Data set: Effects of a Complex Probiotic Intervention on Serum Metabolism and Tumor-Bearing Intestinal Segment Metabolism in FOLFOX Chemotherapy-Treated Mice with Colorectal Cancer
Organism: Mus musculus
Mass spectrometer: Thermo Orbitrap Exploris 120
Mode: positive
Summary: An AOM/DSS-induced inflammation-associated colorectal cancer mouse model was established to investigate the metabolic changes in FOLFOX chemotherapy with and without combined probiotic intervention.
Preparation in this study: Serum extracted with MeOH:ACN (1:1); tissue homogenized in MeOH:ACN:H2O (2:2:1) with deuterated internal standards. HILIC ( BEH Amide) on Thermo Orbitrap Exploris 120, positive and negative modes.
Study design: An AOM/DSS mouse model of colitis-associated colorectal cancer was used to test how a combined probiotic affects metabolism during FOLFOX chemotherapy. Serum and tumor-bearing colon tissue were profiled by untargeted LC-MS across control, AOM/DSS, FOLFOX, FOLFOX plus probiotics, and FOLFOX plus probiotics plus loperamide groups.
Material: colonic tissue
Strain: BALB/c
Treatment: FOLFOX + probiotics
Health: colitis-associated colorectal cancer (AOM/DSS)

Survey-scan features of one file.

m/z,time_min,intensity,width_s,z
90.410,1.84,1.4e6,7,-
953.589,1.84,1.2e6,3,-
745.588,1.84,1.1e6,5,-
800.672,1.84,9.1e5,9,1
594.484,1.84,7.7e5,5,-
498.415,1.84,6.0e5,4,-
599.503,1.84,4.8e5,4,-
504.306,1.84,4.8e5,3,-
930.603,1.84,4.7e5,5,-
890.573,1.84,4.4e5,3,-
566.418,1.84,3.8e5,3,-
773.654,1.84,3.1e5,10,-
78.399,1.84,3.1e5,4,-
84.405,1.84,2.4e5,7,-
480.309,1.85,3.0e6,4,-
876.558,1.85,2.7e6,5,1
362.113,1.85,1.9e6,5,1
592.469,1.85,1.8e6,4,1
574.385,1.85,9.6e5,4,-
858.524,1.85,8.3e5,5,-
90.521,1.85,7.5e5,8,-
907.602,1.85,7.4e5,5,-
276.198,1.85,5.5e5,3,-
92.950,1.85,5.4e5,5,-
274.183,1.85,5.1e5,3,-
749.618,1.85,3.2e5,8,-
881.513,1.85,3.2e5,5,-
460.280,1.86,2.0e6,4,1
476.254,1.86,1.4e6,4,1
808.512,1.86,1.4e6,4,1
834.525,1.86,1.3e6,5,1
850.497,1.86,5.9e5,3,-
885.546,1.86,5.4e5,7,1
90.283,1.86,5.3e5,3,-
79.953,1.86,4.7e5,3,-
382.259,1.86,4.6e5,4,-
1039.661,1.86,3.0e5,6,-
717.553,1.87,2.2e6,4,-
492.367,1.87,2.2e6,4,1
566.453,1.87,1.9e6,5,1
961.661,1.87,1.5e6,3,1
810.529,1.87,1.3e6,4,1
784.513,1.87,1.2e6,3,1
859.529,1.87,8.4e5,5,1
603.534,1.87,8.4e5,3,-
751.462,1.87,7.6e5,3,1
863.564,1.87,7.2e5,4,-
874.495,1.87,5.4e5,5,-
316.248,1.87,4.3e5,4,-
472.399,1.88,2.3e6,4,1
564.438,1.88,1.6e6,4,-
786.528,1.88,1.3e6,2,1
131.094,1.88,8.4e5,5,-
602.350,1.88,7.6e5,3,-
424.282,1.88,6.9e5,3,-
436.282,1.88,6.6e5,3,-
131.345,1.88,2.6e5,3,-
490.352,1.89,2.1e6,4,1
582.424,1.89,2.0e6,3,1
854.571,1.89,1.4e6,3,-
762.527,1.89,9.2e5,3,1
535.353,1.89,5.7e5,3,-
388.270,1.89,2.9e5,5,-
130.589,1.89,2.7e5,3,-
538.423,1.90,2.9e6,4,1
1043.700,1.90,1.2e6,3,1
335.221,1.90,6.4e5,5,-
580.409,1.90,6.0e5,3,-
706.379,1.90,5.3e5,4,-
784.379,1.90,4.5e5,3,-
547.159,1.90,4.2e5,3,-
458.382,1.90,3.6e5,3,-
111.091,1.90,3.2e5,19,-
508.340,1.91,2.9e6,4,1
1017.685,1.91,2.1e6,3,1
138.043,1.91,1.9e6,5,-
462.320,1.91,1.7e6,3,1
237.123,1.91,1.4e6,4,-
314.145,1.91,1.3e6,9,-
542.320,1.91,1.3e6,4,-
314.232,1.91,1.0e6,4,-
156.132,1.91,9.5e5,24,-
536.408,1.91,9.1e5,4,-
327.141,1.91,8.2e5,3,-
342.177,1.91,6.9e5,3,-
532.336,1.91,6.3e5,3,-
480.379,1.91,5.5e5,4,-
382.146,1.91,3.1e5,11,-
438.321,1.92,1.8e6,3,1
1015.670,1.92,1.2e6,3,-
558.296,1.92,9.3e5,4,-
317.211,1.92,4.8e5,7,-
211.039,1.92,2.2e5,5,-
119.035,1.92,2.2e5,3,-
554.392,1.94,2.3e6,3,-
975.639,1.94,1.6e6,3,-
506.324,1.94,1.0e6,4,-
786.402,1.94,9.9e5,3,-
124.086,1.94,9.6e5,5,-
312.216,1.94,8.0e5,4,-
574.316,1.94,6.9e5,5,-
507.325,1.94,6.3e5,3,-
220.060,1.94,4.6e5,3,-
302.232,1.94,4.4e5,3,-
650.461,1.94,4.2e5,5,-
83.379,1.94,2.9e5,3,-
302.207,1.94,2.7e5,3,-
275.048,1.94,2.7e5,12,-
748.388,1.95,2.4e6,3,1
430.352,1.95,2.4e6,3,-
504.306,1.95,2.2e6,4,1
530.358,1.95,1.9e6,3,1
520.281,1.95,1.5e6,4,1
963.637,1.95,8.6e5,3,-
772.386,1.95,7.6e5,3,-
532.374,1.95,6.6e5,3,-
295.165,1.95,6.5e5,5,-
535.215,1.95,3.9e5,3,-
733.559,1.95,2.3e5,8,-
188.128,1.96,1.6e6,4,-
267.134,1.96,1.6e6,3,-
546.331,1.96,1.2e6,3,-
428.337,1.96,8.1e5,3,-
300.217,1.96,2.4e5,4,-
778.571,1.96,2.2e5,7,-
285.082,1.97,2.0e6,4,1
170.117,1.97,1.7e6,4,-
120.102,1.97,1.5e6,9,-
377.145,1.97,1.4e6,3,-
485.235,1.97,1.2e6,3,-
210.110,1.97,6.2e5,4,-
476.275,1.98,2.3e6,3,1
520.316,1.98,2.0e6,3,-
722.373,1.98,2.0e6,3,1
492.248,1.98,1.5e6,3,-
380.131,1.98,1.0e6,11,-
720.591,1.98,1.0e6,14,-
508.411,1.98,9.3e5,2,-
153.040,1.98,8.6e5,5,-
171.149,1.98,7.6e5,78,-
332.096,1.98,7.1e5,8,-
294.090,1.98,6.9e5,15,-
490.291,1.98,4.3e5,3,-
703.510,1.98,4.3e5,4,-
718.575,1.98,3.7e5,15,-
323.039,1.98,3.6e5,4,-
292.053,1.98,3.3e5,7,-
392.021,1.98,3.2e5,9,-
798.538,1.98,3.0e5,7,-
764.522,1.98,2.9e5,4,-
264.107,1.98,2.9e5,6,-
753.592,1.98,2.8e5,10,-
169.061,1.98,2.2e5,19,-
390.161,1.98,2.1e5,5,-
781.551,1.98,2.0e5,5,-
747.570,1.98,1.9e5,7,-
310.201,1.99,2.4e6,3,-
128.143,1.99,1.0e6,16,-
171.055,1.99,8.4e5,15,-
452.277,1.99,7.8e5,3,-
584.371,1.99,6.3e5,3,-
436.282,1.99,5.0e5,3,-
702.540,1.99,4.7e5,20,-
315.134,1.99,3.9e5,5,-
727.569,1.99,3.1e5,6,-
757.557,1.99,2.6e5,11,-
292.057,1.99,2.3e5,6,-
357.188,1.99,2.1e5,10,-
402.321,2.00,1.9e6,3,-
452.127,2.00,2.9e5,7,-
376.047,2.00,2.5e5,9,-
400.306,2.00,2.2e5,3,-
199.107,2.00,2.2e5,13,-
288.217,2.01,1.8e6,3,-
358.258,2.01,4.0e5,4,-
404.142,2.01,3.7e5,13,-
292.096,2.01,2.8e5,7,-
539.522,2.01,2.5e5,15,-
520.508,2.01,2.3e5,19,-
178.097,2.01,1.9e5,22,-
454.328,2.02,1.8e6,3,1
289.150,2.02,3.7e5,3,-
716.522,2.02,2.0e5,11,-
198.062,2.03,1.7e6,4,-
127.098,2.03,1.0e6,7,-
402.205,2.03,6.2e5,5,1
410.290,2.03,5.3e5,3,-
479.228,2.03,3.0e5,10,-
172.083,2.05,4.0e5,6,-
909.545,2.05,3.7e5,14,1
104.992,2.05,2.6e5,5,-
285.098,2.05,2.2e5,13,-
126.066,2.06,9.6e5,5,-
526.189,2.06,8.6e5,3,-
369.152,2.06,5.1e5,3,-
184.144,2.06,5.1e5,17,-
280.090,2.06,3.4e5,4,-
887.564,2.06,3.0e5,11,-
526.431,2.06,2.0e5,27,-
258.108,2.07,2.8e6,4,1
374.290,2.07,8.4e5,3,-
332.218,2.07,3.9e5,7,-
296.064,2.07,3.8e5,3,-
302.207,2.07,3.3e5,3,-
286.201,2.08,1.0e6,5,1
540.366,2.08,1.0e6,3,-
100.112,2.08,2.0e5,11,-
242.114,2.08,1.9e5,7,-
261.144,2.08,1.9e5,5,-
166.086,2.09,2.0e6,4,1
344.243,2.09,7.0e5,3,-
257.074,2.09,5.5e5,4,-
382.259,2.09,5.4e5,3,-
280.069,2.09,3.4e5,9,-
88.050,2.09,3.2e5,13,-
100.039,2.09,2.2e5,16,-
264.095,2.09,2.1e5,9,-
275.160,2.09,2.0e5,3,-
108.055,2.10,2.2e6,15,-
273.048,2.10,1.1e6,5,-
288.192,2.10,7.8e5,3,-
70.029,2.10,6.9e5,15,-
87.055,2.10,3.9e5,15,-
88.087,2.10,3.8e5,7,-
167.081,2.10,2.5e5,32,-
146.092,2.10,2.4e5,6,-
152.057,2.11,2.1e6,5,-
281.149,2.11,2.1e6,3,1
393.225,2.11,1.5e6,4,1
426.321,2.11,9.1e5,5,1
274.201,2.11,8.5e5,4,-
409.199,2.11,8.3e5,3,1
335.222,2.11,7.9e5,3,1
486.379,2.11,7.1e5,3,-
449.128,2.11,6.9e5,7,1
166.072,2.11,6.8e5,3,-
316.309,2.11,5.3e5,3,-
317.211,2.11,5.0e5,7,-
97.040,2.11,4.7e5,15,-
129.066,2.11,3.9e5,27,-
113.071,2.11,3.8e5,37,-
113.046,2.11,3.7e5,11,-
457.204,2.11,3.3e5,3,-
276.134,2.11,3.3e5,3,-
160.133,2.11,2.8e5,5,-
284.185,2.11,2.8e5,3,-
115.086,2.11,2.7e5,32,-
311.171,2.11,2.6e5,12,-
372.008,2.11,2.6e5,9,-
190.012,2.11,2.4e5,3,-
135.092,2.11,2.1e5,11,-
720.553,2.11,2.1e5,13,-
174.038,2.11,1.9e5,3,-
782.569,2.12,3.0e6,3,1
304.300,2.12,2.1e6,3,1
267.134,2.12,1.9e6,3,-
331.015,2.12,1.3e6,4,-
298.114,2.12,1.2e6,3,-
808.584,2.12,1.0e6,3,1
274.274,2.12,9.9e5,11,1
806.569,2.12,8.8e5,3,1
332.331,2.12,7.8e5,3,-
315.041,2.12,7.6e5,3,-
512.335,2.12,6.7e5,3,-
834.602,2.12,6.0e5,3,1
316.042,2.12,4.6e5,11,-
484.363,2.12,4.4e5,3,-
306.145,2.12,4.3e5,2,-
295.074,2.12,4.1e5,15,-
341.243,2.12,4.0e5,3,-
766.575,2.12,4.0e5,3,-
342.238,2.12,3.5e5,13,-
336.070,2.12,3.5e5,4,-
149.071,2.12,3.3e5,29,-
162.055,2.12,3.2e5,4,-
794.606,2.12,2.7e5,5,-
163.072,2.12,2.4e5,12,-
332.070,2.12,2.2e5,3,-
320.097,2.12,2.0e5,3,-
127.098,2.13,1.6e6,3,-
163.050,2.13,1.2e6,29,1
165.066,2.13,9.7e5,29,-
306.091,2.13,7.2e5,5,-
216.113,2.13,5.0e5,5,-
261.127,2.13,4.2e5,3,-
199.086,2.13,2.9e5,4,-
306.060,2.13,2.6e5,3,-
107.049,2.15,8.3e5,13,-
460.363,2.15,6.2e5,2,-
125.082,2.15,6.1e5,23,-
148.039,2.15,5.4e5,20,-
268.104,2.15,5.3e5,6,-
107.967,2.15,4.0e5,10,-
177.066,2.15,3.4e5,14,-
164.082,2.15,2.7e5,27,-
88.076,2.15,2.7e5,33,-
375.112,2.15,2.7e5,4,-
213.134,2.15,2.6e5,4,-
131.081,2.15,2.5e5,23,-
315.081,2.15,2.1e5,3,-
219.076,2.15,2.0e5,7,-
123.092,2.15,1.9e5,8,-
191.048,2.16,5.1e5,3,-
458.348,2.16,4.3e5,4,-
315.109,2.16,4.3e5,13,-
332.164,2.16,4.3e5,4,-
674.391,2.16,3.9e5,3,-
356.243,2.16,3.6e5,3,-
118.122,2.16,2.8e5,3,-
291.097,2.17,2.2e6,4,1
302.196,2.17,6.9e5,3,-
346.259,2.17,5.2e5,3,-
233.149,2.18,1.8e6,3,-
152.070,2.18,5.1e5,5,-
512.174,2.19,2.3e6,6,-
330.227,2.19,8.6e5,3,-
237.123,2.19,5.5e5,3,-
272.185,2.19,5.3e5,3,-
501.195,2.19,3.9e5,3,-
120.081,2.19,3.1e5,7,-
288.099,2.19,2.5e5,5,-
290.059,2.19,2.1e5,11,-
513.175,2.20,1.6e6,4,1
253.118,2.20,1.3e6,4,-
357.152,2.20,1.2e6,5,1
531.185,2.20,8.8e5,4,1
367.026,2.20,8.1e5,5,-
432.332,2.20,7.6e5,2,-
351.052,2.20,5.8e5,6,-
326.083,2.20,5.1e5,4,-
302.146,2.20,4.8e5,3,-
430.317,2.20,4.7e5,3,-
610.113,2.20,3.9e5,3,-
342.061,2.20,3.8e5,4,-
594.138,2.20,3.8e5,3,-
113.046,2.20,3.6e5,11,-
121.796,2.20,2.8e5,4,-
530.189,2.20,2.4e5,3,-
488.122,2.20,2.1e5,3,-
177.143,2.20,2.1e5,8,-
694.422,2.20,1.9e5,11,-
263.096,2.20,1.9e5,3,-
456.332,2.21,8.6e5,5,1
277.154,2.21,7.3e5,5,-
591.152,2.21,5.6e5,5,1
150.077,2.21,5.1e5,4,-
534.155,2.21,3.5e5,5,-
487.460,2.21,2.7e5,3,-
327.166,2.21,2.4e5,5,-
383.001,2.21,2.2e5,5,-
361.118,2.21,2.1e5,3,-
400.269,2.21,2.0e5,3,-
570.458,2.21,2.0e5,20,-
463.221,2.21,1.9e5,7,-
540.447,2.21,1.9e5,18,-
180.102,2.22,8.1e5,3,-
402.285,2.22,5.7e5,3,-
190.144,2.22,5.3e5,3,-
245.090,2.22,4.3e5,5,-
159.126,2.22,2.4e5,21,-
141.138,2.23,8.7e5,28,-
101.107,2.23,4.4e5,23,-
85.065,2.23,4.1e5,21,-
348.066,2.23,2.5e5,7,-
484.179,2.23,2.0e5,5,-
176.139,2.25,1.6e6,22,-
144.138,2.25,1.4e6,26,1
173.140,2.25,8.5e5,9,-
344.243,2.25,4.8e5,3,-
81.045,2.25,2.5e5,29,-
258.054,2.25,2.5e5,9,-
162.149,2.25,2.4e5,25,-
112.058,2.25,2.2e5,10,-
144.065,2.25,2.2e5,11,-
179.118,2.25,2.1e5,36,-
102.066,2.26,1.8e6,8,-
258.170,2.26,1.1e6,4,1
221.095,2.26,4.3e5,4,-
248.103,2.26,3.4e5,3,-
346.259,2.26,3.2e5,3,-
328.212,2.26,2.7e5,4,-
117.066,2.26,2.3e5,19,-
141.113,2.27,1.5e6,12,1
129.102,2.27,1.4e6,20,-
298.097,2.27,1.0e6,17,-
428.301,2.27,5.4e5,3,-
87.092,2.27,3.4e5,9,-
155.118,2.27,2.6e5,31,-
295.097,2.27,2.5e5,17,-
332.182,2.27,2.4e5,7,-
222.087,2.27,2.0e5,10,-
415.303,2.27,1.9e5,3,-
140.118,2.28,7.7e5,23,-
330.227,2.28,7.3e5,3,-
396.176,2.28,4.0e5,4,1
142.086,2.28,3.2e5,22,-
404.301,2.28,2.5e5,3,-
295.115,2.28,2.1e5,18,-
123.092,2.28,2.0e5,13,-
478.197,2.29,6.5e5,7,1
